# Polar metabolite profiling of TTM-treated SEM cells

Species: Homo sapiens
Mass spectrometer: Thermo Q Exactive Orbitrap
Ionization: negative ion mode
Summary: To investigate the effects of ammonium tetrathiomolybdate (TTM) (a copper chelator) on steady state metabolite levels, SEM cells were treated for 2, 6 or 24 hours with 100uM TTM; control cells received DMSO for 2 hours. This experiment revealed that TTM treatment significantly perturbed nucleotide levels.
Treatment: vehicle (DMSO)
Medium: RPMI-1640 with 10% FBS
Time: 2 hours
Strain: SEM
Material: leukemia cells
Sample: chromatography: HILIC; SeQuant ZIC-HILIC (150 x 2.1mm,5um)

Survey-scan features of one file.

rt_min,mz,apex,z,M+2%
10.74,467.048,7.8e5,-,-
10.74,537.053,5.7e5,-,-
10.74,384.040,4.0e5,-,-
10.74,336.057,3.2e5,-,-
10.74,346.056,3.0e5,-,-
10.74,114.056,2.8e5,-,-
10.74,437.073,2.7e5,-,-
10.74,380.083,2.2e5,-,-
10.74,493.063,2.2e5,-,-
10.76,426.021,3.4e6,1,-
10.76,204.051,2.5e6,-,-
10.76,414.067,2.5e6,1,-
10.76,240.998,1.4e6,-,-
10.76,201.040,1.3e6,-,-
10.76,433.042,1.2e6,-,-
10.76,377.017,1.0e6,-,-
10.76,527.955,7.7e5,-,-
10.76,335.006,6.3e5,-,-
10.76,162.040,5.8e5,-,-
10.76,278.051,3.8e5,-,-
10.76,280.993,2.9e5,-,-
10.76,496.062,2.7e5,-,-
10.76,453.087,2.3e5,-,-
10.78,149.009,2.0e6,-,-
10.78,74.025,1.0e6,-,-
10.78,118.014,6.7e5,-,-
10.78,453.051,3.8e5,-,-
10.78,109.029,2.2e5,-,-
10.80,135.023,1.6e6,-,-
10.80,88.988,8.3e5,-,-
10.80,735.993,6.0e5,-,-
10.80,207.002,3.9e5,-,-
10.80,376.020,3.1e5,-,-
10.80,393.981,2.5e5,-,-
10.82,527.068,2.1e6,1,-
10.82,295.066,1.8e6,-,-
10.82,426.982,1.4e6,-,-
10.82,409.043,1.1e6,-,-
10.82,249.042,1.0e6,-,-
10.82,453.032,8.9e5,-,-
10.82,135.022,7.0e5,-,-
10.82,458.902,6.0e5,-,-
10.82,120.038,3.3e5,-,-
10.82,282.019,3.1e5,-,-
10.82,322.980,2.9e5,-,-
10.82,123.009,2.9e5,-,-
10.84,452.048,2.4e6,-,-
10.84,173.009,2.1e6,-,-
10.84,406.031,1.4e6,-,-
10.84,272.041,1.0e6,-,-
10.84,365.016,1.0e6,-,-
10.84,526.072,5.6e5,-,-
10.84,408.046,4.2e5,-,-
10.84,324.057,3.1e5,-,-
10.86,111.008,1.1e6,-,-
10.86,399.041,8.6e5,-,-
10.86,366.104,3.1e5,-,-
10.86,143.071,2.8e5,-,-
10.86,139.003,2.2e5,-,-
10.86,364.020,2.1e5,-,-
10.88,279.052,2.8e6,-,-
10.88,378.036,2.8e6,-,-
10.88,257.981,2.1e6,-,-
10.88,381.048,1.6e6,-,-
10.88,184.025,9.4e5,-,-
10.88,278.056,7.6e5,-,-
10.88,306.052,7.4e5,-,-
10.88,380.051,7.0e5,-,-
10.88,598.101,3.8e5,-,-
10.88,396.019,3.5e5,-,-
10.90,456.992,3.3e6,-,-
10.90,307.047,2.5e6,1,-
10.90,350.041,2.2e6,-,-
10.90,240.014,1.3e6,-,-
10.90,84.009,8.0e5,-,-
10.90,72.993,7.1e5,-,-
10.90,259.984,5.4e5,-,-
10.90,460.899,3.9e5,-,-
10.90,161.026,3.8e5,-,-
10.90,392.083,3.6e5,-,-
10.90,427.984,3.5e5,-,-
10.90,282.054,3.4e5,-,-
10.90,346.041,3.3e5,-,-
10.90,296.070,3.3e5,-,-
10.90,511.075,2.9e5,-,-
10.90,342.046,2.6e5,-,-
10.90,73.029,2.6e5,-,-
10.90,171.066,2.5e5,-,-
10.90,185.045,2.3e5,-,-
10.90,509.058,2.2e5,-,-
10.90,390.067,2.0e5,-,-
10.92,88.988,1.5e6,-,-
10.92,402.995,1.3e6,-,-
10.92,495.042,8.0e5,-,-
10.92,438.981,6.0e5,-,-
10.92,310.988,5.6e5,-,-
10.92,105.757,5.1e5,-,-
10.92,452.992,4.7e5,-,-
10.92,328.031,4.1e5,-,-
10.92,439.052,4.0e5,-,-
10.92,193.007,2.0e5,-,-
10.94,135.037,1.1e6,-,-
10.94,157.011,8.2e5,-,-
10.94,243.014,7.0e5,-,-
10.94,135.040,5.1e5,-,-
10.94,208.046,2.5e5,-,-
10.94,89.006,2.0e5,-,-
10.96,135.034,2.6e6,-,-
10.96,457.994,5.4e5,-,-
10.96,135.071,5.1e5,-,-
10.96,134.987,3.8e5,-,-
10.96,135.018,3.8e5,-,-
10.96,157.087,2.9e5,-,-
10.96,229.976,2.8e5,-,-
10.96,426.953,1.9e5,-,-
10.98,437.018,3.4e6,-,-
10.98,494.046,3.0e5,-,-
10.98,266.059,2.7e5,-,-
10.98,103.051,2.0e5,-,-
10.99,435.058,1.7e6,1,-
10.99,228.996,1.1e6,-,-
10.99,534.968,6.8e5,-,-
10.99,134.047,4.8e5,-,-
10.99,521.058,3.8e5,-,-
10.99,156.030,3.4e5,-,-
10.99,319.043,3.2e5,-,-
10.99,344.062,2.7e5,-,-
10.99,227.201,2.5e5,-,-
11.01,276.044,6.5e5,-,-
11.01,266.051,5.1e5,-,-
11.01,331.067,2.6e5,-,-
11.01,178.007,2.1e5,-,-
11.03,438.021,5.6e5,-,-
11.03,491.048,5.4e5,-,-
11.03,222.033,5.4e5,-,-
11.03,391.031,4.7e5,-,-
11.03,429.052,3.8e5,-,-
11.03,361.058,3.7e5,-,-
11.03,327.035,3.0e5,-,-
11.03,493.064,2.6e5,-,-
11.03,380.083,1.9e5,-,-
11.05,449.036,3.0e5,-,-
11.05,362.016,2.9e5,-,-
11.05,407.094,2.8e5,-,-
11.05,453.088,2.4e5,-,-
11.05,322.049,2.3e5,-,-
11.07,332.062,1.2e6,-,-
11.07,422.037,9.4e5,-,-
11.07,275.051,8.2e5,-,-
11.07,467.048,8.1e5,-,-
11.07,479.047,7.8e5,-,-
11.07,259.045,6.5e5,-,-
11.07,152.989,6.4e5,-,-
11.07,218.030,6.1e5,-,-
11.07,307.030,3.9e5,-,-
11.07,436.041,3.7e5,-,-
11.07,231.051,3.4e5,-,-
11.07,100.040,2.6e5,-,-
11.07,143.071,2.5e5,-,-
11.07,305.061,2.5e5,-,-
11.07,482.045,2.5e5,-,-
11.07,478.051,2.3e5,-,-
11.07,252.044,2.2e5,-,-
11.07,169.007,2.0e5,-,-
11.07,248.973,2.0e5,-,-
11.07,350.052,2.0e5,-,-
11.09,242.030,2.7e6,1,-
11.09,179.019,1.8e6,-,-
11.09,437.037,1.5e6,1,-
11.09,395.027,1.4e6,-,-
11.09,260.041,1.4e6,-,-
11.09,261.948,1.4e6,-,-
11.09,270.025,1.3e6,-,-
11.09,483.043,8.1e5,-,-
11.09,463.053,7.2e5,-,-
11.09,132.030,5.8e5,-,-
11.09,551.068,4.3e5,-,-
11.09,256.046,3.6e5,-,-
11.09,203.067,3.3e5,-,-
11.09,483.060,2.9e5,-,-
11.09,124.040,2.7e5,-,-
11.09,458.038,2.2e5,-,-
11.11,262.056,3.2e6,1,-
11.11,267.014,3.9e5,-,-
11.11,175.036,3.7e5,-,-
11.11,248.049,2.9e5,-,-
11.13,267.035,2.8e6,1,-
11.13,423.077,1.1e6,1,-
11.13,211.024,2.4e5,-,-
11.13,118.004,2.2e5,-,-
11.15,329.051,1.2e6,1,-
11.15,395.083,7.1e5,-,-
11.15,458.999,6.1e5,-,-
11.15,241.011,4.3e5,-,-
11.15,394.031,4.1e5,-,-
11.15,557.080,4.1e5,-,-
11.15,367.051,3.2e5,-,-
11.15,464.036,3.0e5,-,-
11.17,363.057,2.4e6,1,-
11.17,177.040,8.7e5,-,-
